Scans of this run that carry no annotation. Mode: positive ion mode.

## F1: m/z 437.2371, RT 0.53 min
mz[437.2370] = 999 | mz[435.1786] = 10 | mz[221.0737] = 7 | mz[435.2196] = 5

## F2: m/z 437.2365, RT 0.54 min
mz[437.2358] = 999 | mz[435.1867] = 6

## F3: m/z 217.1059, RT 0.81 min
mz[217.1059] = 999 | mz[92.9056] = 176 | mz[156.0745] = 176 | mz[127.0751] = 164 | mz[173.0825] = 164 | mz[103.0088] = 160 | mz[166.9944] = 155 | mz[199.0712] = 151 | mz[207.0896] = 151 | mz[87.0461] = 147 | mz[131.9801] = 143 | mz[174.9542] = 139 | mz[162.1062] = 122 | mz[142.1234] = 113

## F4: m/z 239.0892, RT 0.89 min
mz[239.0882] = 999 | mz[214.9245] = 100 | mz[95.0880] = 74 | mz[216.0285] = 69 | mz[178.1203] = 66 | mz[160.9128] = 58 | mz[151.0947] = 54 | mz[139.0774] = 51 | mz[132.9791] = 36 | mz[133.0853] = 36 | mz[169.9318] = 36 | mz[85.1036] = 34 | mz[131.9893] = 34 | mz[132.0751] = 32

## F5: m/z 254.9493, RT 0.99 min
mz[231.9294] = 999 | mz[213.9238] = 236 | mz[199.0450] = 184 | mz[195.9129] = 177 | mz[214.9295] = 170 | mz[236.9406] = 166 | mz[228.8658] = 155 | mz[156.0969] = 136 | mz[225.0968] = 133 | mz[179.1122] = 129 | mz[149.9580] = 125 | mz[184.9938] = 122 | mz[228.0986] = 122 | mz[201.1023] = 118

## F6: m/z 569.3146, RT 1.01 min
mz[569.3130] = 999 | mz[494.7431] = 33 | mz[549.3364] = 29 | mz[267.1774] = 24 | mz[301.1565] = 24 | mz[566.2099] = 24 | mz[391.3845] = 23 | mz[120.0793] = 22 | mz[135.1216] = 22 | mz[223.1405] = 22 | mz[376.9930] = 22 | mz[331.9019] = 21 | mz[528.1364] = 21 | mz[546.0524] = 21

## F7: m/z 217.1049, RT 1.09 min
mz[217.1037] = 999 | mz[149.9598] = 121 | mz[192.9565] = 112 | mz[178.9672] = 99 | mz[183.0645] = 88 | mz[87.0458] = 77 | mz[151.9376] = 69 | mz[95.0836] = 66 | mz[102.9683] = 63 | mz[180.9859] = 63 | mz[110.9888] = 60 | mz[212.9557] = 60 | mz[195.0138] = 58 | mz[172.9599] = 55

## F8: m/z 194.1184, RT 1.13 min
mz[194.1159] = 999 | mz[135.0465] = 203 | mz[154.9606] = 124 | mz[105.0466] = 104 | mz[104.0271] = 87 | mz[190.9598] = 79 | mz[150.0780] = 72 | mz[84.0835] = 69 | mz[141.0304] = 59

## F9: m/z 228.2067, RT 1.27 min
mz[199.0878] = 999 | mz[181.0765] = 496 | mz[186.9563] = 249 | mz[181.9497] = 240 | mz[204.9660] = 234 | mz[163.9446] = 230 | mz[154.0634] = 189 | mz[105.9367] = 128 | mz[153.9396] = 106 | mz[211.9381] = 106 | mz[209.0665] = 93 | mz[114.9715] = 91 | mz[128.9504] = 87 | mz[153.0564] = 87

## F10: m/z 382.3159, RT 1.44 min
mz[183.1489] = 999 | mz[156.1393] = 487 | mz[230.1051] = 122 | mz[184.1533] = 119 | mz[199.1267] = 100 | mz[293.1943] = 100 | mz[331.2222] = 49 | mz[334.1625] = 49 | mz[359.8522] = 46 | mz[203.0256] = 42 | mz[193.1224] = 41 | mz[281.0883] = 41

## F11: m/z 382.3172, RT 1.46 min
mz[183.1493] = 999 | mz[156.1387] = 314 | mz[199.1317] = 117 | mz[367.2237] = 72 | mz[184.1460] = 71 | mz[293.7070] = 42 | mz[339.2171] = 42

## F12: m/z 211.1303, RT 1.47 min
mz[149.0225] = 999 | mz[103.0209] = 345 | mz[195.9463] = 207 | mz[175.0919] = 180 | mz[121.0306] = 161 | mz[152.0440] = 161 | mz[192.0993] = 152 | mz[84.9617] = 138 | mz[116.0000] = 129 | mz[197.1107] = 120 | mz[171.0694] = 101 | mz[126.0918] = 78

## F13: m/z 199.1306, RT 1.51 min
mz[199.1290] = 999 | mz[158.9620] = 461 | mz[114.9728] = 352 | mz[153.9603] = 335 | mz[176.9719] = 304 | mz[174.9725] = 290 | mz[135.9449] = 262 | mz[156.1409] = 172 | mz[146.9600] = 149 | mz[140.0738] = 138 | mz[133.9511] = 135 | mz[147.8987] = 107 | mz[125.9630] = 104 | mz[176.0122] = 98

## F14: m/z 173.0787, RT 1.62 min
mz[173.0785] = 999 | mz[150.0148] = 370 | mz[149.9386] = 280 | mz[138.0730] = 277 | mz[145.0750] = 251 | mz[130.9653] = 155 | mz[84.9589] = 145 | mz[134.0673] = 139 | mz[150.0806] = 126 | mz[108.9869] = 113 | mz[149.9793] = 110 | mz[97.0100] = 106 | mz[148.9701] = 100 | mz[120.9807] = 97

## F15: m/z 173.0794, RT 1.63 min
mz[173.0794] = 999 | mz[150.0153] = 374 | mz[136.0752] = 192 | mz[132.0026] = 153 | mz[132.1035] = 150 | mz[104.0145] = 146 | mz[171.0733] = 143 | mz[147.0736] = 120 | mz[117.0413] = 101 | mz[131.9463] = 101 | mz[160.9782] = 94 | mz[156.9740] = 91 | mz[88.0149] = 81 | mz[148.9733] = 81

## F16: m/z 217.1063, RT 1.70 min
mz[217.1046] = 999 | mz[157.0628] = 110 | mz[189.0501] = 95 | mz[174.9715] = 86 | mz[114.9674] = 79 | mz[181.8926] = 79 | mz[134.0096] = 75 | mz[84.9604] = 64 | mz[206.9378] = 64 | mz[162.9873] = 62 | mz[191.9301] = 57 | mz[169.9524] = 55

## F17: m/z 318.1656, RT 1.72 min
mz[318.1654] = 999 | mz[316.1615] = 147 | mz[316.6563] = 135 | mz[273.1460] = 110 | mz[284.2079] = 100 | mz[278.8822] = 93 | mz[131.0836] = 91 | mz[299.1066] = 83 | mz[104.0766] = 81 | mz[297.2427] = 68 | mz[85.0990] = 66 | mz[242.9404] = 66 | mz[256.2325] = 66 | mz[271.8866] = 66

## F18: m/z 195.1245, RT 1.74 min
mz[135.0448] = 999 | mz[97.9962] = 675 | mz[190.9763] = 480 | mz[183.9829] = 454 | mz[155.9825] = 350 | mz[89.0603] = 311 | mz[188.9231] = 143

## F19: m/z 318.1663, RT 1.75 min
mz[318.1676] = 999 | mz[111.0749] = 210 | mz[275.8890] = 134 | mz[215.9156] = 126 | mz[293.9995] = 120 | mz[195.0632] = 117 | mz[286.8563] = 105 | mz[235.9753] = 99 | mz[266.9573] = 99 | mz[191.0604] = 93 | mz[234.9677] = 93 | mz[199.1210] = 91 | mz[211.0578] = 88 | mz[291.6824] = 88

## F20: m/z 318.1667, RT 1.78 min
mz[318.1655] = 999 | mz[243.1225] = 158 | mz[187.0880] = 94 | mz[129.9663] = 90 | mz[296.9167] = 87 | mz[145.0163] = 83 | mz[192.9107] = 78 | mz[245.1297] = 78 | mz[139.0509] = 76 | mz[87.0476] = 71 | mz[160.9234] = 71 | mz[136.0899] = 68 | mz[180.0504] = 68 | mz[252.1216] = 66

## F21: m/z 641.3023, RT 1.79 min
mz[641.2979] = 999 | mz[583.2947] = 170 | mz[584.2967] = 85 | mz[525.2831] = 59 | mz[468.3968] = 37 | mz[175.0262] = 24 | mz[537.9326] = 23 | mz[229.0721] = 21 | mz[415.8354] = 21 | mz[134.0872] = 20 | mz[303.1048] = 19 | mz[336.0119] = 19 | mz[433.2005] = 19 | mz[246.9235] = 18

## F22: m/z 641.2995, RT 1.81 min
mz[641.3022] = 999 | mz[583.2941] = 207 | mz[525.2877] = 53 | mz[104.0431] = 32 | mz[456.8011] = 30 | mz[565.2728] = 28 | mz[103.0380] = 26 | mz[507.0663] = 26 | mz[403.2910] = 24 | mz[409.7977] = 24 | mz[570.9156] = 24 | mz[479.6683] = 23 | mz[566.6124] = 23 | mz[594.3463] = 21

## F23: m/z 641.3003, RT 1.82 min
mz[641.2995] = 999 | mz[583.2916] = 158 | mz[525.2928] = 45 | mz[527.0920] = 24 | mz[564.3861] = 22 | mz[539.8866] = 21 | mz[507.1232] = 20 | mz[583.2256] = 19 | mz[595.3631] = 17 | mz[191.1262] = 17 | mz[550.8118] = 16 | mz[592.3716] = 16 | mz[338.2057] = 16 | mz[345.2118] = 15

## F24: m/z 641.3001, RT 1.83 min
mz[641.2997] = 999 | mz[583.2963] = 203 | mz[584.3013] = 46 | mz[258.1023] = 27 | mz[562.6929] = 24 | mz[431.1160] = 23 | mz[562.1284] = 21 | mz[422.8081] = 20 | mz[471.7822] = 20 | mz[576.1801] = 20 | mz[598.1767] = 20 | mz[104.0438] = 19 | mz[337.9023] = 19 | mz[525.2939] = 19

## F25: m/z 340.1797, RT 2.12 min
mz[340.1768] = 999 | mz[337.6779] = 67 | mz[80.0556] = 66 | mz[169.0420] = 61 | mz[326.1229] = 60 | mz[102.0678] = 56 | mz[315.9949] = 55 | mz[133.0870] = 53 | mz[297.0905] = 53 | mz[88.0465] = 49 | mz[89.0587] = 49 | mz[125.0582] = 49 | mz[125.9616] = 48 | mz[304.3531] = 48

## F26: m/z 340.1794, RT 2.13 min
mz[340.1771] = 999 | mz[166.0900] = 92 | mz[315.8880] = 56 | mz[338.1770] = 55 | mz[255.9160] = 50 | mz[167.0966] = 45 | mz[227.0325] = 45 | mz[131.0695] = 42 | mz[151.0157] = 42 | mz[252.0890] = 42 | mz[87.0430] = 41 | mz[133.0717] = 41 | mz[209.0907] = 40 | mz[109.0755] = 37

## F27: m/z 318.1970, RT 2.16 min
mz[89.0605] = 999 | mz[133.0860] = 690 | mz[177.1101] = 500 | mz[102.0709] = 234 | mz[124.0890] = 219 | mz[80.0556] = 203 | mz[283.1928] = 129 | mz[101.0699] = 124 | mz[220.9089] = 118 | mz[168.0833] = 108 | mz[155.0968] = 100 | mz[221.1344] = 100 | mz[187.0057] = 98 | mz[195.1207] = 90

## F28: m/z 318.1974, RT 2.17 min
mz[89.0605] = 999 | mz[102.0672] = 320 | mz[133.0849] = 288 | mz[177.1109] = 177 | mz[124.0810] = 114 | mz[111.0712] = 93 | mz[90.0640] = 78 | mz[155.1023] = 77 | mz[134.0935] = 66 | mz[283.2821] = 64 | mz[91.0604] = 62 | mz[250.0294] = 54 | mz[103.0404] = 53 | mz[249.8772] = 53

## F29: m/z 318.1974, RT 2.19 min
mz[89.0613] = 999 | mz[133.0868] = 957 | mz[177.1108] = 291 | mz[124.0803] = 188 | mz[87.0391] = 145 | mz[196.0955] = 139 | mz[274.1377] = 133 | mz[221.1359] = 126 | mz[278.0525] = 123 | mz[111.0739] = 120 | mz[115.0733] = 113 | mz[190.9541] = 113 | mz[102.0665] = 107 | mz[197.0617] = 103

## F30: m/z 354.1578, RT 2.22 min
mz[354.1573] = 999 | mz[103.0385] = 261 | mz[272.2202] = 144 | mz[132.9628] = 139 | mz[352.2919] = 136 | mz[189.1262] = 130 | mz[122.1079] = 128 | mz[337.0909] = 125 | mz[89.0561] = 122 | mz[325.1573] = 117 | mz[145.1007] = 111 | mz[170.1539] = 108 | mz[140.0316] = 105 | mz[227.0391] = 103

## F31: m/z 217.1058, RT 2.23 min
mz[217.1048] = 999 | mz[173.0882] = 89 | mz[100.0746] = 75 | mz[153.0864] = 69 | mz[155.0708] = 69 | mz[169.9474] = 65 | mz[211.1478] = 62 | mz[210.9215] = 60 | mz[151.9369] = 56 | mz[133.9311] = 50 | mz[163.0262] = 40 | mz[128.9412] = 39

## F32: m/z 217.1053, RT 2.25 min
mz[217.1046] = 999 | mz[198.1883] = 247 | mz[212.9488] = 115 | mz[176.0690] = 110 | mz[84.9580] = 82 | mz[146.9607] = 80 | mz[182.0555] = 78 | mz[193.9892] = 75 | mz[198.9802] = 73 | mz[123.1152] = 71 | mz[148.9975] = 63

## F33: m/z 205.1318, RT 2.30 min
mz[205.1341] = 999 | mz[178.1177] = 280 | mz[74.9578] = 156 | mz[122.9767] = 156 | mz[183.9391] = 144 | mz[132.9445] = 136 | mz[146.9608] = 136 | mz[114.9734] = 128 | mz[181.9509] = 112 | mz[189.0746] = 112 | mz[183.0349] = 108 | mz[117.9773] = 100 | mz[164.9819] = 96 | mz[109.0972] = 44

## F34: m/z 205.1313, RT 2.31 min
mz[205.1300] = 999 | mz[178.1204] = 137 | mz[179.0375] = 85 | mz[179.1101] = 53 | mz[185.9311] = 51 | mz[169.9780] = 49 | mz[135.9458] = 36 | mz[181.9413] = 23

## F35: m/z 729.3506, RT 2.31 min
mz[729.3502] = 999 | mz[671.3452] = 216 | mz[672.3553] = 51 | mz[613.3378] = 41 | mz[465.2808] = 22 | mz[596.5367] = 21 | mz[596.0364] = 20 | mz[725.3916] = 20 | mz[726.4208] = 19 | mz[103.0405] = 19 | mz[505.1630] = 19 | mz[727.3743] = 19 | mz[252.8760] = 18 | mz[294.1039] = 18

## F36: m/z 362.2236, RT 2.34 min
mz[89.0605] = 999 | mz[133.0865] = 931 | mz[102.0691] = 224 | mz[80.0556] = 219 | mz[177.1148] = 183 | mz[124.0809] = 158 | mz[134.0908] = 77 | mz[265.1602] = 62 | mz[142.0956] = 60 | mz[220.0208] = 56 | mz[283.1679] = 52 | mz[327.7802] = 48 | mz[91.0638] = 47 | mz[190.1178] = 47

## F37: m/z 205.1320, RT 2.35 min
mz[205.1298] = 999 | mz[178.1200] = 425 | mz[131.9745] = 135 | mz[114.9756] = 100

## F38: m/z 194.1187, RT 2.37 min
mz[194.1161] = 999 | mz[135.0436] = 287 | mz[137.9584] = 151 | mz[123.0856] = 125 | mz[189.0438] = 125 | mz[105.0716] = 118 | mz[169.9722] = 118 | mz[170.9707] = 118 | mz[148.9915] = 114 | mz[97.0135] = 110 | mz[153.0320] = 107 | mz[129.9543] = 103 | mz[151.0972] = 103 | mz[152.1189] = 88

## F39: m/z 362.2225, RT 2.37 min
mz[89.0593] = 999 | mz[133.0889] = 662 | mz[177.1129] = 216 | mz[102.0674] = 210 | mz[90.0642] = 192 | mz[243.0952] = 139 | mz[245.1937] = 139 | mz[187.0746] = 136 | mz[142.0898] = 133 | mz[124.0841] = 130 | mz[87.0462] = 121 | mz[184.0844] = 121 | mz[105.0352] = 115 | mz[320.8316] = 112

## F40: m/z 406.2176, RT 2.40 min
mz[406.2184] = 999 | mz[133.0854] = 178 | mz[89.0596] = 173 | mz[403.7117] = 60 | mz[339.2175] = 48 | mz[166.0882] = 45 | mz[250.9910] = 43 | mz[379.0704] = 42 | mz[144.0827] = 42 | mz[188.1096] = 37 | mz[104.0418] = 36 | mz[163.0280] = 33 | mz[237.0707] = 33 | mz[177.1108] = 31

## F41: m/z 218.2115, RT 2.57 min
mz[218.2099] = 999 | mz[202.9706] = 103 | mz[128.0654] = 98 | mz[173.0862] = 96 | mz[156.1771] = 91 | mz[199.1811] = 83 | mz[200.1994] = 64 | mz[84.0887] = 61 | mz[166.9428] = 39 | mz[212.9507] = 39

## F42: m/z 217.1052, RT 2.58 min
mz[217.1061] = 999 | mz[171.0491] = 116 | mz[100.0801] = 113 | mz[106.0798] = 103 | mz[174.1194] = 100 | mz[186.9371] = 100 | mz[145.1013] = 94 | mz[198.1861] = 78 | mz[156.1723] = 75 | mz[198.1502] = 75 | mz[214.0975] = 47

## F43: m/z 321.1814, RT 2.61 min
mz[168.1024] = 999 | mz[303.1700] = 826 | mz[321.1768] = 627 | mz[178.0877] = 518 | mz[196.0965] = 513 | mz[150.0915] = 506 | mz[136.0756] = 420 | mz[275.1735] = 288 | mz[293.1867] = 227 | mz[126.0920] = 212 | mz[108.0807] = 207 | mz[83.0864] = 194 | mz[197.1007] = 112 | mz[304.1653] = 98

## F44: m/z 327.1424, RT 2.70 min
mz[327.1382] = 999 | mz[325.1626] = 242 | mz[223.0866] = 227 | mz[143.0877] = 198 | mz[89.0613] = 190 | mz[109.1009] = 183 | mz[213.0766] = 183 | mz[190.1101] = 175 | mz[285.9131] = 157 | mz[116.0961] = 153 | mz[267.1207] = 153 | mz[285.2722] = 149 | mz[270.1736] = 142 | mz[187.1483] = 134

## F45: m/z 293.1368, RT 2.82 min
mz[293.1343] = 999 | mz[233.1175] = 219 | mz[211.1283] = 141 | mz[107.0871] = 94 | mz[106.9666] = 89 | mz[151.1134] = 89 | mz[95.0531] = 87 | mz[154.0904] = 87 | mz[126.0936] = 84 | mz[163.0789] = 82 | mz[176.1438] = 82 | mz[176.9482] = 78 | mz[235.1313] = 75 | mz[239.1544] = 75

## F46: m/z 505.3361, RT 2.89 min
mz[505.3357] = 999 | mz[503.3225] = 168 | mz[173.1353] = 26 | mz[133.0876] = 21 | mz[469.3398] = 19 | mz[129.0703] = 15 | mz[266.1476] = 12 | mz[295.2149] = 12 | mz[155.1006] = 11 | mz[151.1557] = 11 | mz[108.0912] = 11 | mz[332.2205] = 11 | mz[467.3129] = 11 | mz[485.3377] = 10

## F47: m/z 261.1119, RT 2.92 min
mz[261.1104] = 999 | mz[160.0660] = 187 | mz[147.0876] = 129 | mz[179.0394] = 123 | mz[255.0698] = 105 | mz[187.1858] = 96 | mz[241.2377] = 96 | mz[200.1077] = 93 | mz[197.1124] = 81 | mz[213.1281] = 81 | mz[121.1021] = 75 | mz[153.0240] = 72 | mz[81.0704] = 69 | mz[258.8694] = 69

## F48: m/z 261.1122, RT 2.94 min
mz[208.9663] = 999 | mz[112.0752] = 956 | mz[199.0708] = 956 | mz[119.0564] = 935 | mz[148.0444] = 935 | mz[120.0571] = 744 | mz[111.0821] = 659 | mz[244.1076] = 638 | mz[207.0200] = 616 | mz[214.2187] = 574 | mz[182.1051] = 553 | mz[197.0389] = 553 | mz[107.0877] = 446 | mz[216.1222] = 404

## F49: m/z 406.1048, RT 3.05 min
mz[124.0397] = 999 | mz[106.0292] = 723 | mz[406.1060] = 227 | mz[78.0344] = 95 | mz[125.0430] = 69

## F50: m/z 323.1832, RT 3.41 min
mz[323.1802] = 999 | mz[263.1675] = 206 | mz[265.1342] = 188 | mz[261.1486] = 150 | mz[123.1208] = 148 | mz[321.1747] = 143 | mz[264.1661] = 139 | mz[83.0508] = 107 | mz[263.2076] = 107 | mz[175.0748] = 99 | mz[252.8805] = 96 | mz[283.1937] = 87 | mz[201.1268] = 81 | mz[105.0682] = 76

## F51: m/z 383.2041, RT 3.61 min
mz[383.2045] = 999 | mz[323.1810] = 186 | mz[95.0869] = 69 | mz[133.1095] = 53 | mz[318.7381] = 51 | mz[321.1599] = 40 | mz[155.0691] = 39 | mz[337.2493] = 38 | mz[201.0504] = 37 | mz[233.0314] = 35 | mz[267.1196] = 35 | mz[98.1057] = 34 | mz[203.1332] = 34 | mz[87.0440] = 33

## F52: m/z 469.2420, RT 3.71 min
mz[469.2411] = 999 | mz[105.0703] = 186 | mz[91.0547] = 139 | mz[89.0595] = 120 | mz[403.2129] = 120 | mz[82.0760] = 92 | mz[171.1106] = 92 | mz[117.0559] = 90 | mz[215.1782] = 90 | mz[151.0707] = 86 | mz[160.8023] = 84 | mz[301.2139] = 80 | mz[83.0830] = 79 | mz[207.0002] = 79

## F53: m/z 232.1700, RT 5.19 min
mz[232.1675] = 999 | mz[216.1363] = 100 | mz[217.1440] = 96 | mz[202.1243] = 93 | mz[186.1112] = 48 | mz[149.1298] = 45 | mz[207.0867] = 29

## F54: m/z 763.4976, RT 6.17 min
mz[763.4950] = 999 | mz[761.5022] = 580 | mz[704.4968] = 42 | mz[311.2940] = 41 | mz[464.3411] = 41 | mz[99.0805] = 37 | mz[643.4116] = 36 | mz[583.3902] = 35 | mz[584.3816] = 35 | mz[135.1193] = 34 | mz[703.4417] = 32 | mz[81.0682] = 30 | mz[703.4933] = 30 | mz[184.0736] = 29

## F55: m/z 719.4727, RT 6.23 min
mz[719.4708] = 999 | mz[717.4757] = 550 | mz[659.4740] = 38

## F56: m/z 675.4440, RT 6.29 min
mz[675.4454] = 999 | mz[673.4492] = 475 | mz[615.4386] = 50

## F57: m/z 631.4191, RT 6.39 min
mz[631.4183] = 999 | mz[629.4257] = 295 | mz[568.4206] = 85 | mz[311.2928] = 33 | mz[200.0928] = 29 | mz[613.4274] = 26 | mz[81.0722] = 22 | mz[364.1772] = 21 | mz[571.4327] = 19 | mz[119.0896] = 18 | mz[97.0969] = 18 | mz[219.1165] = 17 | mz[230.2077] = 17 | mz[396.2816] = 17

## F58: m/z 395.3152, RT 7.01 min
mz[395.3158] = 999 | mz[393.3297] = 303 | mz[109.1078] = 82 | mz[150.0284] = 48 | mz[236.1373] = 43 | mz[157.1257] = 42 | mz[374.8477] = 41 | mz[254.1932] = 40 | mz[81.0710] = 39 | mz[217.2004] = 39 | mz[172.1107] = 36 | mz[202.1404] = 36 | mz[267.2057] = 36 | mz[251.1864] = 34

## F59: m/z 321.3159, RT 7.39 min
mz[321.3116] = 999 | mz[107.0870] = 131 | mz[111.1149] = 131 | mz[304.3087] = 121 | mz[152.1508] = 118 | mz[131.0838] = 112 | mz[279.2124] = 106 | mz[95.0888] = 93 | mz[121.1058] = 93 | mz[304.1698] = 93 | mz[221.2238] = 87 | mz[252.2377] = 87 | mz[153.1622] = 81 | mz[123.1187] = 72

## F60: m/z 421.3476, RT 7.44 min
mz[98.9843] = 999 | mz[419.3289] = 231 | mz[421.3462] = 161 | mz[116.9963] = 136 | mz[135.1183] = 74 | mz[149.0213] = 73 | mz[122.1085] = 56 | mz[109.1031] = 55 | mz[269.2320] = 49 | mz[401.3414] = 49 | mz[105.0691] = 47 | mz[229.1182] = 47 | mz[123.1193] = 46 | mz[363.2886] = 46

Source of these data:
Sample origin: Homo sapiens
MS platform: maXis
Extract: 90% ethanol
Material: feces (swab extract)
Dataset: AMG 500 09202016
